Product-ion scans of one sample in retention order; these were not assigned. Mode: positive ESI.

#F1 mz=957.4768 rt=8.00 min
top [> 50 %]: 135.0807, 209.1173. high [15–50 %]: 173.0951, 210.1198, 221.1169, 325.1797, 493.2571. mid [4–15 %]: 133.0654, 136.0833, 191.1072, 326.1823, 327.1935, 494.2612, 505.2580, 609.3189, 789.3984, 957.4775. low [≤ 4 %]: 107.0489, 145.0657, 161.0963, 211.1218, 222.1187, 297.1484, 337.1798, 497.3433, 777.4002, 778.4014, 790.4089.

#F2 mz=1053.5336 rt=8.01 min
top [> 50 %]: 1053.5326. high [15–50 %]: 209.1170, 210.1208, 221.1203. mid [4–15 %]: 135.0791, 147.1171, 173.0990, 174.1017, 325.1754, 326.1770, 328.1975, 493.2527, 494.2628, 497.3394, 498.3519, 505.2527, 579.3122, 583.3375, 610.3177, 778.4013, 957.4731, 958.4776, 1050.5586.

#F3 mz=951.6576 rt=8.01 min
top [> 50 %]: 951.6593. high [15–50 %]: 135.0807, 209.1181, 325.1773, 947.6988. mid [4–15 %]: 157.1216, 159.0822, 197.1173, 221.1175, 241.1150, 256.0912, 493.2729, 497.3396, 549.3198, 948.7001.

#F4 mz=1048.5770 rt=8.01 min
top [> 50 %]: 209.1168. high [15–50 %]: 135.0798, 173.0937, 221.1156, 309.2037, 325.1803, 493.2561. mid [4–15 %]: 136.0839, 191.1070, 210.1198, 253.1455, 326.1884, 327.1903, 457.2406, 494.2625, 497.3441, 505.2582, 579.3181, 593.3459, 594.3505, 609.3193, 777.3939, 778.3928, 791.4114, 878.4929, 957.4699, 958.4905, 1045.5675.

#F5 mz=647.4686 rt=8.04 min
top [> 50 %]: 647.4690. mid [4–15 %]: 156.1359, 193.1093, 389.1664, 644.3875, 645.3606.

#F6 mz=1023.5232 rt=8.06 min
top [> 50 %]: 1023.5236. high [15–50 %]: 209.1164, 265.1786, 493.2584. mid [4–15 %]: 135.0803, 136.0848, 173.0938, 210.1200, 266.1804, 325.1801, 326.1789, 494.2643, 549.3159, 550.3170, 778.4027. low [≤ 4 %]: 161.0969, 191.1054, 327.1875, 341.1788, 493.3319, 497.3404, 498.3427, 520.7469, 551.3367, 609.3106, 1018.5533, 1019.5682, 1020.5859.

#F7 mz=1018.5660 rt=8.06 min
top [> 50 %]: 135.0800, 209.1171, 265.1795. high [15–50 %]: 173.0963, 266.1810, 325.1804, 493.2581, 549.3194, 777.3990. mid [4–15 %]: 136.0843, 174.1030, 191.1053, 210.1196, 267.1851, 285.1439, 326.1830, 327.1902, 341.1761, 494.2626, 497.3333, 550.3262, 609.3159, 610.3198, 778.4054, 833.4559, 834.4673, 1002.5410, 1018.5673.

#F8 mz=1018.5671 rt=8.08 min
top [> 50 %]: 135.0804, 209.1176, 265.1799. high [15–50 %]: 210.1204, 325.1785, 493.2575, 494.2624, 549.3211, 777.3974, 1018.5668. mid [4–15 %]: 131.1065, 136.0829, 159.0793, 173.0973, 266.1849, 326.1839, 328.1904, 419.2256, 495.2617, 498.3515, 520.2506, 520.7531, 550.3218, 609.3206, 778.4041, 833.4662, 834.4633, 1001.5392.

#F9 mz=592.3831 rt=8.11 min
top [> 50 %]: 149.0596, 592.3834. high [15–50 %]: 150.0635. mid [4–15 %]: 105.0329, 135.0802, 156.1370, 167.1054, 172.1156, 187.1177, 193.0824, 233.1874, 519.1833, 575.3588. low [≤ 4 %]: 177.1260, 411.3561, 463.2610, 589.3533.

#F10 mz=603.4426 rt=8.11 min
top [> 50 %]: 603.4431. mid [4–15 %]: 161.1282, 275.1987, 276.2022, 293.2129, 383.2194, 502.2443, 547.2327. low [≤ 4 %]: 145.0986, 291.2078.

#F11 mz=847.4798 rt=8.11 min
top [> 50 %]: 847.4800. high [15–50 %]: 497.3448. mid [4–15 %]: 135.0801, 327.2189, 328.2260, 498.3516.

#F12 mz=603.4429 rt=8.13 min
top [> 50 %]: 603.4415. mid [4–15 %]: 117.0690, 135.0798, 173.1346, 209.1214, 275.2022, 462.3024, 486.2122, 499.2107, 500.2176, 501.2251, 527.2090, 529.2188, 529.2648, 545.2101, 600.3992, 601.5040.

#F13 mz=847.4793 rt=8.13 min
top [> 50 %]: 847.4797. high [15–50 %]: 497.3433. mid [4–15 %]: 135.0786, 203.1024, 283.2594, 315.1957, 437.2824, 438.2839, 487.3039, 511.3145, 845.5961.

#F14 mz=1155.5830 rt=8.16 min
top [> 50 %]: 135.0806, 209.1173, 419.2213. high [15–50 %]: 325.1787, 420.2245, 493.2591, 494.2635, 703.3652, 777.4016, 778.4014. mid [4–15 %]: 107.0484, 136.0818, 173.0968, 175.1094, 191.1080, 210.1194, 285.1501, 326.1811, 475.2438, 569.3041, 609.3210, 704.3578, 779.4061, 987.4992, 1061.5387, 1062.5374. low [≤ 4 %]: 570.2939, 988.5113.

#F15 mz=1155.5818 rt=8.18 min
top [> 50 %]: 135.0799, 497.3433. high [15–50 %]: 209.1161, 419.2209, 493.2549. mid [4–15 %]: 136.0831, 173.0950, 210.1227, 285.1483, 325.1793, 326.1822, 420.2245, 457.2294, 494.2629, 495.2668, 497.2187, 498.3448, 499.3476, 511.2993, 552.2687, 609.3183, 703.3621, 704.3624, 777.4015, 987.4980, 988.4996, 1061.5424. low [≤ 4 %]: 107.0508.

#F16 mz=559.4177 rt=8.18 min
top [> 50 %]: 559.4164. high [15–50 %]: 557.3925. mid [4–15 %]: 142.1638, 191.1077, 525.3671, 557.0627, 557.3077. low [≤ 4 %]: 526.3665, 538.5228.

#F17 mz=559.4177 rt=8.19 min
top [> 50 %]: 559.4173. mid [4–15 %]: 191.1077, 557.3951. low [≤ 4 %]: 149.0620, 161.0945, 175.1500, 220.0940, 557.4682.

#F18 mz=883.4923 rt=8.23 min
top [> 50 %]: 883.4965. mid [4–15 %]: 209.1174, 497.3474, 594.3436, 880.5001, 881.4062. low [≤ 4 %]: 135.0789, 269.1167, 522.3149.

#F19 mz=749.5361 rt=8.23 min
top [> 50 %]: 749.5378. mid [4–15 %]: 135.0840, 172.1149, 269.1174, 289.1911, 493.2006, 497.3430, 507.2019, 747.3134, 747.4062.

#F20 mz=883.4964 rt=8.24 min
top [> 50 %]: 883.4974. mid [4–15 %]: 135.0789. low [≤ 4 %]: 241.1254, 309.2058, 325.1784, 327.1826, 497.3360, 511.3669, 594.3459, 595.3553, 693.3251, 862.4963, 863.5245, 880.4860, 881.6204.

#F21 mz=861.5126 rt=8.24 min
top [> 50 %]: 135.0807, 173.0952, 309.2028, 325.1810, 593.3450, 594.3527, 861.5104. high [15–50 %]: 254.1465, 457.2370. mid [4–15 %]: 136.0843, 147.0790, 159.0781, 174.0986, 175.1115, 175.1331, 189.0934, 191.1062, 209.1181, 253.1398, 310.2131, 326.1826, 327.1945, 419.2152, 458.2391, 497.3493, 609.2679, 857.4092, 859.4255.

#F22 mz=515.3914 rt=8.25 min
top [> 50 %]: 515.3896. mid [4–15 %]: 135.0806, 172.1209, 173.0968, 267.1013, 512.3060, 512.3597, 513.3121.

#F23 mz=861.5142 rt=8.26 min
top [> 50 %]: 135.0813, 325.1794, 593.3452. high [15–50 %]: 173.0962, 309.2071, 457.2374, 594.3514, 861.5147. mid [4–15 %]: 101.0582, 101.0969, 107.0472, 136.0848, 174.0980, 175.1110, 175.1342, 191.1058, 209.1165, 235.1325, 253.1426, 254.1451, 310.2106, 326.1830, 327.1916, 419.2197, 458.2385, 589.2947, 595.3522, 859.4372.

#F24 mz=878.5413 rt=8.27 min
top [> 50 %]: 135.0798, 325.1785, 593.3441, 861.5121, 862.5121. high [15–50 %]: 173.0942, 191.1089, 209.1108, 253.1442, 309.2063, 310.2090, 326.1826, 327.1949, 457.2372, 594.3468, 875.4156, 876.4219, 878.5471. mid [4–15 %]: 136.0836, 161.0950, 189.0912, 234.1249, 419.2271, 458.2378, 519.2700, 593.4285, 595.3480, 863.5294.

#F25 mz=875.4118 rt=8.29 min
top [> 50 %]: 875.4098. high [15–50 %]: 135.0795, 325.1824, 511.3665, 871.4717. mid [4–15 %]: 117.0912, 136.0824, 173.0971, 175.1295, 235.1318, 286.1507, 309.2028, 326.1863, 437.2893, 457.2326, 458.2346, 459.2686, 461.2750, 593.3488, 594.3488, 610.3214, 853.4391, 854.4341, 861.5173, 862.5165, 872.4622.

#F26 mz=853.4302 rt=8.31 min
top [> 50 %]: 437.2870. high [15–50 %]: 438.2904. mid [4–15 %]: 135.0806, 285.1479, 325.1797, 439.2910, 853.4318. low [≤ 4 %]: 107.0501, 133.0650, 136.0826, 173.0962, 286.1568, 326.1816, 457.2337, 569.2908.

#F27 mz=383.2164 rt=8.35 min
top [> 50 %]: 172.1152, 383.2155. high [15–50 %]: 116.0524. mid [4–15 %]: 173.1179, 174.1113. low [≤ 4 %]: 117.0540.

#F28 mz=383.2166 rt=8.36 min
top [> 50 %]: 172.1153, 383.2154. high [15–50 %]: 116.0523, 173.1170. mid [4–15 %]: 117.0531, 118.0481, 174.1110.

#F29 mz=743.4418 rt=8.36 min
top [> 50 %]: 383.2169. high [15–50 %]: 116.0527, 172.1159, 384.2183. mid [4–15 %]: 173.1172, 385.2118. low [≤ 4 %]: 117.0547, 133.0648, 133.0855, 135.0800, 156.1395, 157.1341, 173.0968, 174.1124, 386.2141, 401.2269, 424.2447, 511.3585, 599.3574.

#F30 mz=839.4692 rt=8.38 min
top [> 50 %]: 839.4713. mid [4–15 %]: 265.1790. low [≤ 4 %]: 135.0802, 136.0793, 174.1060, 199.1030, 221.1156, 271.1618, 291.1595, 325.1844, 383.2119, 423.2748, 479.2644, 549.3171, 550.3091, 594.3578, 595.3541, 733.3130, 819.4860, 837.4979, 837.5835.

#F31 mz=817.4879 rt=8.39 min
top [> 50 %]: 135.0805. high [15–50 %]: 173.0957, 265.1795, 325.1803, 457.2332, 549.3214, 550.3253, 593.3477, 594.3489. mid [4–15 %]: 136.0856, 147.0793, 161.0978, 174.0980, 175.0750, 189.0930, 191.1068, 209.1150, 235.1304, 253.1440, 266.1845, 307.2282, 309.2072, 326.1815, 327.1953, 551.3285, 595.3509, 729.3949, 817.4832.

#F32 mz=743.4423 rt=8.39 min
top [> 50 %]: 383.2160. high [15–50 %]: 172.1155, 599.3587. mid [4–15 %]: 116.0519, 117.0911, 135.0811, 173.0976, 174.1131, 270.1205, 309.2036, 361.2350, 383.3156, 384.2182, 384.2867, 385.2119, 511.3561, 599.4267, 725.4310, 741.4167.

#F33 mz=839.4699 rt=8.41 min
top [> 50 %]: 839.4691. low [≤ 4 %]: 135.0817, 173.0950, 209.1168, 265.1773, 266.1853, 291.1566, 309.2044, 310.2059, 325.1803, 326.1819, 423.2816, 465.2502, 549.3104, 550.3307, 551.3365, 594.3469, 649.3034, 818.4962, 837.5918.

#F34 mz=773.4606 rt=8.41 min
top [> 50 %]: 399.2100. high [15–50 %]: 400.2137, 549.3199. mid [4–15 %]: 135.0813, 156.1380, 173.0945, 265.1806, 401.2057, 550.3242. low [≤ 4 %]: 131.1068, 159.0786, 191.1083, 209.1202, 210.0916, 223.1486, 243.0739, 253.1253, 265.2360, 266.1830, 282.2186, 307.2231, 325.1783, 327.1852, 377.2287, 399.9791, 494.2593, 551.3262, 770.4870.

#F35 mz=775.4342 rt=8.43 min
top [> 50 %]: 399.2139. high [15–50 %]: 400.2151. mid [4–15 %]: 401.2094. low [≤ 4 %]: 156.1383, 243.0724, 399.8660, 402.2096.

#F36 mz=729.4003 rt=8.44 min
top [> 50 %]: 135.0797, 325.1793. high [15–50 %]: 147.0806, 173.0956, 326.1839, 327.1953, 505.2607, 729.3989. mid [4–15 %]: 107.0505, 133.0643, 136.0826, 145.0642, 159.0772, 161.0974, 163.0827, 174.0968, 185.0966, 191.1082, 209.1166, 219.0942, 239.0999, 265.1803, 266.1782, 328.1984, 399.2092, 506.2552, 549.3170, 561.3168.

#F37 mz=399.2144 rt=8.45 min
top [> 50 %]: 399.2141. low [≤ 4 %]: 150.0886, 156.1379, 178.1169, 243.0723, 296.2904.

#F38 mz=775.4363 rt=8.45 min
top [> 50 %]: 399.2155, 400.2154. high [15–50 %]: 401.2106. mid [4–15 %]: 156.1387, 399.8681. low [≤ 4 %]: 157.1415, 243.0722, 244.0782, 300.1423, 377.2295, 378.2302, 402.2102.

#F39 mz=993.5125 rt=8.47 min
top [> 50 %]: 993.5099. high [15–50 %]: 135.0798. mid [4–15 %]: 136.0788, 191.1093, 267.1378, 309.2022, 325.1755, 399.2096, 400.2204, 419.2198, 457.2445, 593.3521, 617.3403, 618.3395, 971.5231, 972.5518, 973.5219.

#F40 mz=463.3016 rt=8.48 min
top [> 50 %]: 135.0809, 227.0829, 463.3037. high [15–50 %]: 229.0797. mid [4–15 %]: 107.0485, 136.0854, 161.1007, 173.0924, 175.1123, 203.1059, 228.0880, 277.1808. low [≤ 4 %]: 205.1564, 230.0840.

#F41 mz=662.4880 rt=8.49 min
top [> 50 %]: 662.4892. high [15–50 %]: 156.1422. mid [4–15 %]: 378.2206, 399.2018, 434.2391.

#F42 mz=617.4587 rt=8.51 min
top [> 50 %]: 617.4584. mid [4–15 %]: 227.0796, 399.2085. low [≤ 4 %]: 282.2219, 540.0002.

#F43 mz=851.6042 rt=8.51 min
top [> 50 %]: 851.6046. high [15–50 %]: 135.0781, 325.1795, 399.2101, 847.6423. mid [4–15 %]: 136.0844, 173.0942, 181.0860, 265.1812, 282.2224, 285.1453, 378.2234, 400.2151, 437.2847, 846.6449, 848.6579.

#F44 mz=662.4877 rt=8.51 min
top [> 50 %]: 662.4867. high [15–50 %]: 181.0432. mid [4–15 %]: 149.0579, 175.1056.

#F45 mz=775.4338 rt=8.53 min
top [> 50 %]: 399.2108. high [15–50 %]: 135.0805, 400.2135, 549.3206. mid [4–15 %]: 173.0958, 265.1797, 266.1837, 325.1791, 401.2081, 550.3248. low [≤ 4 %]: 107.0506, 131.1059, 136.0827, 147.0827, 156.1378, 209.1168, 326.1825, 327.1936, 402.2084, 551.3292.

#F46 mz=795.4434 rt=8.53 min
top [> 50 %]: 795.4428. mid [4–15 %]: 135.0798, 265.1758, 378.2173, 399.2077, 549.3292, 550.3218, 793.5621. low [≤ 4 %]: 136.0829, 172.0940, 227.0838, 266.1810, 313.1768, 325.1766, 327.1885, 379.2280, 551.3234, 552.3218, 593.3978, 775.4630.

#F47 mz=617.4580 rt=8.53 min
top [> 50 %]: 617.4589. mid [4–15 %]: 399.2113, 539.2352. low [≤ 4 %]: 135.0785, 265.1760, 353.2192, 393.9734, 400.2129, 540.0021, 597.4783.

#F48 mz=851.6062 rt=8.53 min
top [> 50 %]: 851.6076. high [15–50 %]: 135.0787. mid [4–15 %]: 107.0477, 173.0943, 209.1170, 325.1807, 399.2090, 463.3116, 550.3191, 847.6593, 848.6596, 849.5232, 850.0510.

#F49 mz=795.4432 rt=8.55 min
top [> 50 %]: 795.4432. mid [4–15 %]: 107.0508, 135.0797, 173.0942, 265.1744, 266.1875, 285.1479, 325.1785, 379.2272, 399.2083, 400.2151, 401.2044, 415.1878, 550.3292, 571.2822, 793.5644. low [≤ 4 %]: 149.0549, 549.3258.

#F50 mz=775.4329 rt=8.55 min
top [> 50 %]: 399.2110. high [15–50 %]: 400.2139. mid [4–15 %]: 135.0804, 265.1788, 325.1814, 401.2081, 549.3187, 550.3219. low [≤ 4 %]: 131.1051, 136.0834, 156.1376, 173.0941, 174.0992, 191.1064, 209.1174, 243.0746, 266.1835, 326.1830, 551.3280.

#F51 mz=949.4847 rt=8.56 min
top [> 50 %]: 949.4841. high [15–50 %]: 135.0800, 173.0961. mid [4–15 %]: 136.0841, 174.1033, 191.1060, 209.1185, 227.0828, 265.1797, 285.1511, 325.1790, 326.1789, 419.2160, 421.2210, 549.3151, 550.3201, 551.3256, 559.2764, 567.3265, 573.3233, 704.3588, 929.5078, 947.5348. low [≤ 4 %]: 267.1456, 411.2574, 420.2342, 703.3579, 945.4293.

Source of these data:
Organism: Cyanobacteria
Mass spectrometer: maXis
Data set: Cyanobacteria Plate 32 33 34
Keywords: cyanobacterial extracts
Repository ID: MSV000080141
